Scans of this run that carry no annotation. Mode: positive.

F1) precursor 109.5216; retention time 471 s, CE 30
42.034	15
68.993	9
77.001	6
77.999	100
82.997	6
86.007	4
87.004	72
89.008	4
90.008	2
96.009	1
98.014	4

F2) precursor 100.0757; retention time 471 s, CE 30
100.076	100

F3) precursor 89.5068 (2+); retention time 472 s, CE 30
42.034	24
44.049	30
57.342	4
68.994	7
72.081	7
77.500	7
77.999	100
78.500	7
82.997	8
83.046	4
86.506	6
87.004	81
89.507	27
98.512	10
110.020	5
110.521	4
112.406	4
112.967	5
113.964	37
131.974	8
170.570	4

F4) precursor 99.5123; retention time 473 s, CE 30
58.029	100
69.034	65
71.049	56
72.045	47

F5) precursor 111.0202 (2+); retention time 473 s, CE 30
69.994	6
77.999	12
78.500	10
78.999	58
79.498	2
79.500	2
79.997	6
83.997	7
87.004	9
87.505	7
88.004	84
88.505	4
89.002	9
89.507	5
90.008	10
90.507	89
91.009	5
91.505	8
93.002	2
97.009	7
98.000	2
98.512	2
99.013	4
99.512	100
100.014	7
100.510	9
108.517	3
111.020	27
113.964	6
114.966	2
115.964	18
116.972	2
117.960	2
133.975	14
138.980	12
156.991	2

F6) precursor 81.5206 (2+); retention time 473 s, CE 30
42.034	19
53.039	11
54.034	38
55.054	11
55.858	7
56.786	7
56.965	23
57.483	8
58.505	33
60.037	7
61.702	9
67.510	38
70.013	55
70.017	9
76.515	12
79.018	100
79.054	9
81.521	23
84.616	8
88.023	17
90.526	17
95.373	8

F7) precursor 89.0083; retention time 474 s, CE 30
42.034	15
46.065	4
68.994	5
72.081	5
77.001	8
77.999	100
82.997	17
87.004	74

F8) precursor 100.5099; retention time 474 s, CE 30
59.060	100

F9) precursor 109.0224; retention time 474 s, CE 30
42.034	16
68.993	7
77.001	22
77.999	100
82.997	4
86.006	19
87.004	92
89.008	10
96.009	2
98.014	9
109.022	2

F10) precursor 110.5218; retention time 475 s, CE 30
42.034	25
68.993	12
69.994	2
77.999	100
78.999	36
82.997	10
83.997	7
87.004	64
88.004	38
90.008	4
93.002	1
97.010	2
98.000	2
98.014	1
99.014	3
100.014	1
107.020	1

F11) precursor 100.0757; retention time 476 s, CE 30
100.076	100

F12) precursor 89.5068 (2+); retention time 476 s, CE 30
42.034	10
44.049	24
45.034	3
68.994	10
72.081	6
77.500	5
77.999	100
82.997	6
87.004	57
87.505	6
89.507	17
98.512	9
113.964	37
131.974	5
153.579	3

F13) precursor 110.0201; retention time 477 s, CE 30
42.034	16
68.993	9
77.999	100
78.999	4
82.997	5
87.004	72
88.004	7
89.008	2
90.008	4
96.009	1
98.014	2
99.013	2
110.020	9

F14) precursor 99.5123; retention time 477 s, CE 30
58.029	99
61.908	40
69.034	100
71.049	47
72.044	47
72.081	48
82.065	52
83.013	48

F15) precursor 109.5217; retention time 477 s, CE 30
42.034	15
68.993	8
77.001	6
77.999	100
82.997	5
86.006	5
87.004	71
89.008	3
90.008	1
96.009	1
98.014	2

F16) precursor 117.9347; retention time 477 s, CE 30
58.065	4
59.073	10
72.081	100

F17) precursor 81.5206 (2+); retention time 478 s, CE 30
40.018	10
41.731	7
42.034	18
45.125	6
46.283	7
47.094	6
47.907	6
49.499	12
50.691	6
53.039	11
54.034	38
56.965	30
58.505	33
58.861	7
61.007	14
67.510	77
70.013	76
70.729	6
76.515	8
79.018	100
79.054	14
81.521	30
88.023	15
89.639	7
90.526	39
109.797	8
113.640	7
118.650	7

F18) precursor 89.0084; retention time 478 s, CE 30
42.034	20
68.994	4
77.001	3
77.999	100
82.996	14
86.006	4
87.004	77

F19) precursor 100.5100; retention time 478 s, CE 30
59.060	100

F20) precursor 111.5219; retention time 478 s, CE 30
42.034	21
69.994	4
70.958	4
70.992	1
78.999	69
79.997	29
83.997	10
84.994	3
88.004	100
89.002	37
91.009	4
93.002	3
94.000	1
97.010	7
98.000	2
98.007	2
100.014	6

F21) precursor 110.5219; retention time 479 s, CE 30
42.034	19
68.994	11
69.994	2
77.999	100
78.999	24
82.997	9
83.997	4
87.004	60
88.004	29
90.008	4
93.002	1
96.009	1
97.009	2
99.013	2

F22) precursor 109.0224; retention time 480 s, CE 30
42.034	15
67.996	2
68.993	7
77.001	22
77.999	100
82.997	3
86.006	19
87.004	82
89.008	5
96.009	2
98.014	4
107.020	1
109.022	1

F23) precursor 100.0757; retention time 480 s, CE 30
100.039	1
100.076	100

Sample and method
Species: Lacticaseibacillus casei
Instrument: Thermo Orbitrap Exploris 120
This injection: medium: MRS; dose: 1.5 mM; method: positive ion mode, reversed phase; material: bacterial cells; genotype: wild type; time: 2 hours; treatment: hydrogen peroxide oxidative stress
Project: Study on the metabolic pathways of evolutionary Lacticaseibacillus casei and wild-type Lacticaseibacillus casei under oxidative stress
